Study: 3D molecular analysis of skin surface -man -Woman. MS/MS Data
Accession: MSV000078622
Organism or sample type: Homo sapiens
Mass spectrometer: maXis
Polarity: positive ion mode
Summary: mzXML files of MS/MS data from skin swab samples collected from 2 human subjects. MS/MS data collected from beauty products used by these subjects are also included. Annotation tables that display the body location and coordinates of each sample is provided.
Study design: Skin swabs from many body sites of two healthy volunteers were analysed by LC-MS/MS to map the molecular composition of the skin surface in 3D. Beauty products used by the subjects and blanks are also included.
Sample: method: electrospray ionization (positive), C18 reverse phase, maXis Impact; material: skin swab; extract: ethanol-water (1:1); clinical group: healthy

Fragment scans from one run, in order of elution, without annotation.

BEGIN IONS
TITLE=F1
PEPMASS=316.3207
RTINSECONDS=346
102.093 101
147.117 130
149.061 81
153.022 83
156.113 96
217.107 101
217.201 105
297.142 90
298.268 111
316.320 999
END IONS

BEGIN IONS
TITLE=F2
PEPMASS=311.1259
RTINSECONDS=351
105.035 317
142.939 537
149.061 419
172.108 204
172.958 200
249.162 208
249.229 200
295.183 208
296.292 353
311.127 999
END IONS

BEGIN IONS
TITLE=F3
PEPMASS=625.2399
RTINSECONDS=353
142.938 62
145.879 59
151.059 68
311.126 518
312.127 72
314.297 64
335.213 63
337.104 999
338.106 237
339.116 63
END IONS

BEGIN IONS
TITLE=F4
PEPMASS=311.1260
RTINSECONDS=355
121.025 110
130.954 108
142.938 235
144.983 106
149.058 190
272.272 122
294.207 106
309.127 249
309.202 277
311.126 999
END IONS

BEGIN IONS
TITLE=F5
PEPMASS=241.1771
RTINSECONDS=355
124.870 103
132.010 146
137.134 123
144.998 120
163.077 126
197.186 120
199.131 155
205.191 149
223.166 109
241.177 999
END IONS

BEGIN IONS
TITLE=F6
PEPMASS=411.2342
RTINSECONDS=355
97.060 114
191.074 132
211.090 109
219.211 148
258.135 178
305.106 135
367.253 119
393.269 114
409.197 371
411.233 999
END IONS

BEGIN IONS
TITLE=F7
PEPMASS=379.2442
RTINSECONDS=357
161.096 298
241.162 229
243.216 234
249.152 409
279.216 223
297.245 282
311.128 494
341.256 223
377.224 340
379.247 999
END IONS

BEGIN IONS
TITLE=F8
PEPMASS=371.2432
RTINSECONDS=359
127.113 301
145.092 273
171.103 262
181.194 268
244.826 296
290.245 301
322.876 268
333.193 318
369.201 246
371.242 999
END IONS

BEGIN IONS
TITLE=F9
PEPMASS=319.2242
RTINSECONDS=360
105.030 301
139.143 296
147.112 331
164.918 272
240.927 290
249.086 254
277.155 331
279.230 307
302.221 266
319.223 999
END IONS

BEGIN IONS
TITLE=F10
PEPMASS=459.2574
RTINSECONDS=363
119.087 160
151.115 199
193.130 181
199.169 331
243.206 167
423.300 195
443.252 203
445.355 178
447.151 206
459.255 999
END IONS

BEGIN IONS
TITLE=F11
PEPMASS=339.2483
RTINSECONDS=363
105.077 108
228.996 91
232.822 83
279.223 104
297.053 97
299.180 91
304.272 85
337.104 999
337.226 136
337.300 124
END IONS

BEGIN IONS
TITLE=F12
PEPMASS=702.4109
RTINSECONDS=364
209.022 196
251.208 221
269.139 207
525.397 253
654.231 207
682.749 200
700.407 214
700.449 375
700.709 232
702.410 999
END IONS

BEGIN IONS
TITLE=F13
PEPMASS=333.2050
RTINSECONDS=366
123.086 282
124.868 288
211.142 261
221.149 302
262.948 295
267.105 261
282.164 302
282.251 315
331.230 268
333.203 999
END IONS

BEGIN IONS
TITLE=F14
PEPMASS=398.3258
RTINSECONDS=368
138.068 81
144.105 146
156.932 83
210.114 79
245.069 79
251.192 91
281.239 95
342.124 89
357.170 97
398.325 999
END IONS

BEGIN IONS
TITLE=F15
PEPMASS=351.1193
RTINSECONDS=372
149.130 123
183.109 123
211.096 109
229.062 126
279.226 120
280.155 131
306.199 109
311.122 123
323.123 148
351.124 999
END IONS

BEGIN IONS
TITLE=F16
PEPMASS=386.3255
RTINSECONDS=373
175.068 211
211.168 194
225.223 207
264.153 194
322.322 173
327.246 177
358.175 190
359.295 185
377.706 291
386.326 999
END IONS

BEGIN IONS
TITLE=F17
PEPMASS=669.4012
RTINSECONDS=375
227.200 999
228.201 312
412.282 220
623.684 220
636.859 288
637.378 295
666.316 230
666.356 591
666.868 312
669.404 697
END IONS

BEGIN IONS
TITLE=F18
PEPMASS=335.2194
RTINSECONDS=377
153.094 214
195.099 267
232.837 230
235.121 225
254.208 220
275.263 288
289.246 309
315.219 209
316.198 261
335.218 999
END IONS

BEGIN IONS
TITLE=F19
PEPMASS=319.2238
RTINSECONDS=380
160.127 374
164.073 382
243.964 365
301.208 339
302.217 513
303.263 452
317.169 426
317.201 704
317.233 417
319.227 999
END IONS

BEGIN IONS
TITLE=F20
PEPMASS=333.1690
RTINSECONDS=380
119.083 277
149.065 206
149.103 223
203.082 326
253.213 999
253.250 223
254.215 206
289.175 315
312.177 282
331.147 244
END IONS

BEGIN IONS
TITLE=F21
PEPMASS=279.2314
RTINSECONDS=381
95.084 353
119.069 377
147.122 338
149.096 377
205.166 415
209.163 361
219.188 353
277.178 607
277.211 400
279.231 999
END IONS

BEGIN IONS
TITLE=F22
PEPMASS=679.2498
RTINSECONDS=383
95.086 215
333.203 268
337.104 999
338.104 281
365.138 929
366.137 429
385.270 210
390.213 219
469.309 223
676.056 227
END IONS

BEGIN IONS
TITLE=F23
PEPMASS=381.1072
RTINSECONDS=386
105.034 318
116.070 292
163.079 285
251.151 305
269.171 292
339.156 467
349.184 318
358.210 337
379.248 999
379.278 791
END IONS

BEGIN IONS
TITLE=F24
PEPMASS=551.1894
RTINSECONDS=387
105.035 348
149.059 999
151.113 342
164.923 375
193.088 348
231.121 329
234.151 335
263.820 361
280.901 401
548.354 480
END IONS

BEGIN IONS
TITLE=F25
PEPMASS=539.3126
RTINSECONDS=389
125.097 167
205.121 153
281.172 171
293.216 167
409.256 185
522.344 185
528.320 164
536.826 240
537.331 254
539.308 999
END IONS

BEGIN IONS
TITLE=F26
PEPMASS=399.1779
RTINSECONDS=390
114.129 55
142.835 51
142.939 62
163.072 47
249.045 51
283.260 58
290.228 58
320.153 54
342.253 48
399.178 999
END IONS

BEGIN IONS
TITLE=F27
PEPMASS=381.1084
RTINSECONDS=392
80.065 31
197.122 242
227.202 113
298.248 201
339.164 144
365.300 124
379.243 160
379.294 216
381.109 999
END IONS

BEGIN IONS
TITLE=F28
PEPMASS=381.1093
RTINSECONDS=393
117.050 257
161.994 282
163.078 257
219.141 264
283.084 288
331.162 276
365.246 264
378.248 343
379.166 331
381.109 999
END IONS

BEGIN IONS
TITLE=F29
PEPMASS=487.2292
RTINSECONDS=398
142.942 96
195.138 94
225.199 102
395.772 84
445.206 96
453.275 87
469.318 86
471.346 87
485.282 102
487.231 999
END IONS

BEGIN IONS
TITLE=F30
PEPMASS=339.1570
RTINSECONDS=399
97.064 77
163.065 90
226.821 75
297.210 74
323.259 74
324.321 154
324.993 87
336.076 74
337.109 280
339.156 999
END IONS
